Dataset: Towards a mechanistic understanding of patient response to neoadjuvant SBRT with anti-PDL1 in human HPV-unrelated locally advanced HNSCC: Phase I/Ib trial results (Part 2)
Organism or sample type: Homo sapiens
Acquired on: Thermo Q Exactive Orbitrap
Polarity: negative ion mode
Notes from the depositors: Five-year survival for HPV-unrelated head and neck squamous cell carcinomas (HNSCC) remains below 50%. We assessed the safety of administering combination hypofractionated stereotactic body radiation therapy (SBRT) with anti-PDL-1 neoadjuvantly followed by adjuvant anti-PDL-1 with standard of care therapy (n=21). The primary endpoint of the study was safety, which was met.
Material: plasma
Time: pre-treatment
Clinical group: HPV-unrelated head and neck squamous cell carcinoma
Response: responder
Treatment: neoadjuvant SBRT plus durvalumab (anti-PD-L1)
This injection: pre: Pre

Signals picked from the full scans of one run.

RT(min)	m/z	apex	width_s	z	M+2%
0.36	174.955	1.4e6	28	1	1
0.36	188.971	8.1e5	28	-	-
0.36	146.960	5.0e5	29	1	1
0.36	202.987	3.8e5	28	1	-
0.55	347.003	9.1e6	5	-	-
0.55	348.998	3.2e6	5	1	14
0.55	639.093	1.2e6	3	1	45
0.55	313.065	4.9e5	2	-	-
0.55	344.005	4.2e5	2	-	-
0.55	677.040	4.1e5	2	-	-
0.55	678.039	2.9e5	2	-	-
0.55	679.037	2.1e5	2	-	-
0.55	348.000	5.5e6	5	-	-
0.55	172.997	3.6e6	5	-	-
0.55	173.995	1.3e6	5	-	-
0.55	345.003	5.7e5	4	-	-
0.57	391.009	4.0e5	5	-	-
0.57	224.072	2.4e5	2	-	-
0.57	584.177	1.8e6	3	-	-
0.57	114.055	1.4e6	1	-	-
0.57	351.997	6.4e5	4	-	-
0.57	258.016	4.9e5	5	-	-
0.57	353.995	2.7e5	4	-	-
0.57	932.184	1.8e5	3	-	-
0.58	132.029	1.6e6	2	-	-
0.58	88.038	5.9e5	2	-	-
0.58	173.496	1.3e6	4	-	-
0.58	264.952	8.5e5	3	-	-
0.58	202.095	8.4e5	3	-	-
0.58	246.085	3.4e5	3	-	-
0.58	189.087	2.7e5	3	-	-
0.59	145.037	1.1e8	3	1	-
0.59	123.042	4.0e7	3	-	-
0.59	145.538	1.3e7	3	1	-
0.59	583.174	7.9e6	3	-	-
0.59	143.081	7.6e6	3	1	-
0.59	187.071	5.6e6	3	1	-
0.59	272.065	2.4e6	3	-	-
0.59	101.047	2.3e6	2	-	-
0.59	913.212	1.9e6	3	1	13
0.59	159.113	8.4e5	3	-	-
0.59	203.103	7.6e5	3	-	-
0.59	88.039	6.6e5	3	-	-
0.59	75.007	6.3e5	3	-	-
0.59	100.039	6.3e5	3	-	-
0.59	330.095	4.8e5	3	-	-
0.59	171.076	4.8e5	3	-	-
0.59	585.178	4.5e5	3	-	-
0.59	636.085	4.4e5	5	1	-
0.59	897.233	3.4e5	3	1	-
0.59	623.125	2.9e5	4	-	-
0.59	94.039	2.6e5	2	-	-
0.59	173.092	2.5e5	3	-	-
0.59	91.029	2.4e5	13	-	-
0.59	214.003	2.2e5	2	-	-
0.59	176.001	2.0e5	3	-	-
0.59	291.083	8.1e8	3	1	2
0.59	273.073	1.9e6	3	1	-
0.59	173.499	2.9e5	4	-	-
0.59	228.075	2.1e5	3	-	-
0.60	96.959	1.7e7	2	-	-
0.60	389.050	1.4e7	3	1	3
0.60	261.073	8.4e6	3	1	2
0.60	166.007	8.4e6	2	-	-
0.60	123.543	3.9e6	3	-	-
0.60	114.055	2.9e6	2	-	-
0.60	190.035	2.5e6	2	-	-
0.60	157.097	2.3e6	3	-	-
0.60	201.087	2.3e6	3	1	-
0.60	158.105	2.0e6	3	1	-
0.60	165.008	2.0e6	2	2	-
0.60	86.023	1.7e6	3	-	-
0.60	116.034	1.6e6	3	-	-
0.60	158.045	1.3e6	3	-	-
0.60	168.005	7.9e5	2	-	-
0.60	305.098	6.7e5	3	-	-
0.60	935.181	6.2e5	3	1	30
0.60	353.010	4.9e5	4	-	-
0.60	245.077	4.7e5	3	-	-
0.60	217.082	3.9e5	3	-	-
0.60	256.001	3.5e5	2	-	-
0.60	290.670	3.4e5	3	-	-
0.60	298.807	3.1e5	3	-	-
0.60	291.493	3.0e5	3	-	-
0.60	302.005	3.0e5	5	-	-
0.60	283.025	2.9e5	3	-	-
0.60	101.548	2.5e5	2	-	-
0.60	169.976	2.4e5	2	-	-
0.60	254.981	2.3e5	3	-	-
0.60	271.025	2.2e5	3	-	-
0.60	256.014	2.2e5	3	-	-
0.60	231.061	2.0e5	2	-	-
0.60	164.010	3.6e8	2	2	-
0.60	329.030	8.4e7	2	1	2
0.60	191.019	4.1e7	2	1	2
0.60	313.053	3.5e7	2	1	12
0.60	156.022	3.3e7	2	2	-
0.60	284.033	6.5e6	3	1	-
0.60	233.077	5.1e6	2	1	-
0.60	157.020	4.6e6	2	2	-
